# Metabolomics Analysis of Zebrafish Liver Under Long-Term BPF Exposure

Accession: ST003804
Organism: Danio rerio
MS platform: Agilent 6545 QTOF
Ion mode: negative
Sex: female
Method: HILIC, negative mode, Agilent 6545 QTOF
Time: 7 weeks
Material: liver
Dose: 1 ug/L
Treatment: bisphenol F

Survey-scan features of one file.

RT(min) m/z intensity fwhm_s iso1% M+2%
0.36 119.0 1.1e4 11 - -
0.56 119.0 1.1e4 4 - -
0.65 84.0 9.6e2 26 - -
0.65 250.0 7.2e2 26 - -
0.65 89.0 6.8e2 17 - -
0.68 154.9 5.0e2 15 - -
0.73 95.0 1.4e4 67 - -
0.73 104.0 1.7e3 20 - -
0.73 311.2 8.4e2 12 - -
0.73 169.1 7.6e2 17 - -
0.73 143.1 6.3e2 31 - -
0.73 258.9 4.8e2 15 - -
0.74 208.9 7.3e2 15 - -
0.74 171.0 6.8e2 17 - -
0.81 336.9 1.2e3 15 - -
0.81 83.0 7.1e2 20 - -
0.83 173.0 3.0e3 16 - -
0.84 77.0 9.0e2 66 - -
0.84 97.0 6.0e2 27 - -
0.89 509.3 4.1e4 5 22 4
0.89 495.3 5.2e2 4 - -
0.91 865.5 2.3e5 5 48 12
0.91 535.3 8.6e2 6 - -
0.91 507.3 8.3e2 6 - -
0.91 489.3 6.4e2 7 - -
0.91 525.3 6.0e2 6 - -
0.93 473.3 7.3e3 7 24 -
0.93 325.2 4.7e3 7 20 -
0.93 265.1 3.0e3 7 12 -
0.93 339.2 2.7e3 7 19 -
0.93 773.5 2.2e3 5 37 -
0.93 747.5 2.0e3 5 41 -
0.93 590.4 1.7e3 6 - -
0.93 771.5 7.0e2 5 - -
0.93 337.2 5.1e2 4 - -
0.94 311.2 5.6e3 7 18 5
0.94 321.2 3.1e3 6 16 -
0.94 297.2 2.0e3 7 - -
0.94 381.3 9.2e2 6 - -
0.94 434.2 7.6e2 6 - -
0.94 279.2 7.2e2 6 - -
0.94 355.3 6.4e2 4 - -
0.94 388.2 5.1e2 5 - -
0.94 386.2 4.9e2 6 - -
0.94 383.4 4.7e2 5 - -
0.96 283.3 3.2e4 3 27 3
0.96 605.4 3.6e3 5 37 -
0.96 591.4 1.1e3 7 31 -
0.96 362.2 1.1e3 6 - -
0.96 719.5 7.9e2 5 - -
0.96 309.2 5.4e2 7 - -
0.98 327.2 1.3e5 5 17 11
0.98 281.3 6.4e4 7 14 -
0.98 249.0 4.5e4 28 - -
0.98 883.5 4.5e4 5 38 -
0.98 881.5 2.7e4 5 37 -
0.98 885.6 1.8e4 5 33 8
0.98 301.2 1.5e4 7 16 28
0.98 834.5 1.3e4 6 41 15
0.98 806.5 7.4e3 6 39 23
0.98 909.5 1.7e3 5 39 -
0.98 307.3 1.5e3 7 - -
0.98 305.2 1.4e3 6 - -
0.98 907.5 1.2e3 5 - -
0.98 331.3 1.2e3 7 - -
0.98 832.5 9.3e2 5 - -
0.98 905.5 8.9e2 5 52 -
0.98 911.6 7.0e2 6 - -
0.98 903.5 5.9e2 5 - -
0.98 654.3 5.3e2 4 - -
0.98 871.5 5.1e2 5 - -
0.98 820.5 4.7e2 5 - -
0.99 279.2 2.2e4 7 16 -
0.99 855.5 5.9e3 6 46 -
0.99 857.5 4.8e3 6 44 20
0.99 879.5 2.7e3 6 51 -
0.99 253.2 2.1e3 7 14 -
0.99 277.2 9.9e2 8 - -
0.99 655.4 7.0e2 4 - -
0.99 305.2 6.8e2 7 - -
0.99 115.1 6.2e2 34 - -
0.99 267.2 4.9e2 6 - -
1.01 429.4 4.4e3 6 30 -
1.01 309.2 2.2e3 7 20 -
1.01 697.3 1.4e3 4 38 -
1.01 555.3 5.0e2 5 - -
1.03 293.2 1.1e4 6 15 -
1.03 374.2 1.0e4 6 20 -
1.03 613.5 1.1e3 4 - -
1.03 311.3 9.9e2 8 - -
1.03 715.6 7.8e2 4 - -
1.04 255.2 1.0e6 7 15 1
1.04 283.3 6.1e5 6 15 1
1.04 762.5 3.4e4 7 36 -
1.04 375.3 2.9e4 6 15 2
1.04 403.3 2.0e4 6 19 2
1.04 790.5 2.0e4 7 35 14
1.04 329.3 1.4e4 6 19 -
1.04 515.3 1.3e4 7 22 6
1.04 764.5 1.2e4 7 32 16
